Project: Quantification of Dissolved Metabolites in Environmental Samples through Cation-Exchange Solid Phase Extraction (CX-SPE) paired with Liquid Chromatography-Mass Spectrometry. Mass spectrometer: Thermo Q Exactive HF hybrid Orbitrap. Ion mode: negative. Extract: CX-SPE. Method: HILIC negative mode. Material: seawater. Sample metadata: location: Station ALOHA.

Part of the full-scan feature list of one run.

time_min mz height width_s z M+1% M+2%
1.34 152.046 9.1e4 16 - - -
1.34 120.019 8.7e4 8 - - -
1.34 127.050 8.4e4 46 - - -
1.34 94.040 8.2e4 14 - - -
1.34 122.071 8.0e4 10 - - -
1.34 134.059 7.9e4 9 - - -
1.34 84.027 7.8e4 17 - - -
1.34 117.020 7.6e4 8 - - -
1.34 135.030 7.5e4 9 - - -
1.34 98.035 7.4e4 12 - - -
1.34 179.057 6.8e4 10 - - -
1.34 76.003 5.7e4 8 - - -
1.34 93.045 5.4e4 10 - - -
1.36 96.976 3.8e5 34 - - -
1.36 405.084 1.3e5 8 - - -
1.36 455.100 1.0e5 8 - - -
1.36 211.074 8.2e4 8 - - -
1.36 185.045 7.2e4 76 - - -
1.36 134.864 6.0e4 38 - - -
1.36 171.102 5.9e4 27 - - -
1.36 61.036 5.2e4 7 - - -
1.37 434.107 2.6e5 7 1 28 -
1.37 236.031 2.2e5 6 - - -
1.37 297.073 6.6e4 6 - - -
1.37 389.123 5.5e4 7 - - -
1.37 285.208 5.2e4 6 - - -
1.37 280.119 5.1e4 7 - - -
1.37 453.085 4.8e4 5 - - -
1.37 369.135 4.7e4 4 - - -
1.39 256.022 3.8e5 8 - - -
1.39 393.081 3.4e5 8 1 30 -
1.39 334.182 1.9e5 9 1 35 -
1.39 305.086 1.4e5 9 - - -
1.39 293.078 1.1e5 6 - - -
1.39 435.128 9.6e4 7 - - -
1.39 240.065 9.0e4 7 - - -
1.39 292.083 8.7e4 7 - - -
1.39 427.069 7.9e4 7 - - -
1.39 235.134 6.8e4 5 - - -
1.39 264.088 6.1e4 8 - - -
